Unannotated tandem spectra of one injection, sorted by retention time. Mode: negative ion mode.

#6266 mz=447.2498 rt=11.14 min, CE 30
279.2337 : 100.0

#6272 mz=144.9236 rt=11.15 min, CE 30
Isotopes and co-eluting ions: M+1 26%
100.9330 : 100.0

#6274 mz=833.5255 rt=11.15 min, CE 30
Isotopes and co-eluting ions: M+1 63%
551.8165 : 7.2
788.9949 : 9.4
833.5255 : 100.0

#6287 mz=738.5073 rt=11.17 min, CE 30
279.2321 : 100.0
738.5030 : 59.7

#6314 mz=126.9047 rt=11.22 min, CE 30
126.9045 : 100.0

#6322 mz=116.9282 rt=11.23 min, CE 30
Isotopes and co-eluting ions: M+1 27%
100.9256 : 100.0

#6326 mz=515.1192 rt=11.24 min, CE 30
191.0556 : 100.0

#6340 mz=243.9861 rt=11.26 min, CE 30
104.7193 : 100.0

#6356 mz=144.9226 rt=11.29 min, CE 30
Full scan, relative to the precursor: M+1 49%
100.9331 : 100.0

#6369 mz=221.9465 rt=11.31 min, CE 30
154.4004 : 100.0

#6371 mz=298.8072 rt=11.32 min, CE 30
126.9050 : 100.0

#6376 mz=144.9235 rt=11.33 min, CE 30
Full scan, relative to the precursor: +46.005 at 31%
100.9339 : 100.0

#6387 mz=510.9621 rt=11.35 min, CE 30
431.0063 : 100.0

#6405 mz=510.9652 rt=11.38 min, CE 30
431.0067 : 100.0

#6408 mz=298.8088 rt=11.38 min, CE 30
126.9047 : 100.0

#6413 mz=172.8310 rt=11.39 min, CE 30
126.9069 : 100.0

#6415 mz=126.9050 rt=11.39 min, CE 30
126.9051 : 100.0

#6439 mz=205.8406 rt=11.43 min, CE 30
125.8728 : 100.0

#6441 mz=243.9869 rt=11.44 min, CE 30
165.0208 : 94.7
242.0194 : 100.0

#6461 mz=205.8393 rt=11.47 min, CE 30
125.8748 : 100.0

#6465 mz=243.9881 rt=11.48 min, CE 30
218.3556 : 100.0

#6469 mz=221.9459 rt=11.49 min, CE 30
101.9412 : 100.0

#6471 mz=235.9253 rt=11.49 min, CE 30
101.9399 : 100.0
102.9480 : 53.6

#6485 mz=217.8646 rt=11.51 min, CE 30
128.8778 : 100.0

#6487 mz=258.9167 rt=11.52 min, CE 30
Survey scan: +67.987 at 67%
102.9487 : 100.0

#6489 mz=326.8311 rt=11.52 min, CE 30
100.9339 : 57.2
102.9489 : 100.0
136.9086 : 60.0

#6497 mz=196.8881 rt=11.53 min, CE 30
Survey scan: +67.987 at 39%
152.8945 : 100.0

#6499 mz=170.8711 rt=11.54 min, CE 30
112.6118 : 100.0

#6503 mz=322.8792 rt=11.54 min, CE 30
102.9472 : 100.0

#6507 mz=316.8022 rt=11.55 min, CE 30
126.8799 : 100.0

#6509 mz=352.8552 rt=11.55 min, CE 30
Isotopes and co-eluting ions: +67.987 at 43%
174.8784 : 86.3
191.0549 : 100.0
259.1001 : 67.2

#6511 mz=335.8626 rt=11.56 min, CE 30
101.9520 : 100.0

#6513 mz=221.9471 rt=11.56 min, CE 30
101.9418 : 100.0
102.9469 : 28.7

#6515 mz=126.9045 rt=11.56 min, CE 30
126.9042 : 100.0

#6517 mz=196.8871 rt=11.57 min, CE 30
152.8953 : 100.0

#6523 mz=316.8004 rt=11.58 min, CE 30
126.8809 : 100.0

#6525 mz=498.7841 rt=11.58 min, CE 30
146.9388 : 100.0

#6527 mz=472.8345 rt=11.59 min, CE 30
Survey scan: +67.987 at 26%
146.9396 : 100.0

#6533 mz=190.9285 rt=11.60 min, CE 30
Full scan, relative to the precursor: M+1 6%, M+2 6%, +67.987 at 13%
100.9336 : 62.9
102.9477 : 100.0

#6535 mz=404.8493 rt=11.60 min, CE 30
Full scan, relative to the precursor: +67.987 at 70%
102.9485 : 100.0
146.9375 : 99.5

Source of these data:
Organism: Ipomoea batatas
Instrument: Shimadzu LCMS-9030
Study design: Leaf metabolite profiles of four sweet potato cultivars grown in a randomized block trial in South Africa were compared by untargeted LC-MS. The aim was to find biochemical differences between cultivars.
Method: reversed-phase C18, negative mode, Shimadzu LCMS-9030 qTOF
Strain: Atacama
Extract: 80% methanol
Material: leaves
Run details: number: 4
Project: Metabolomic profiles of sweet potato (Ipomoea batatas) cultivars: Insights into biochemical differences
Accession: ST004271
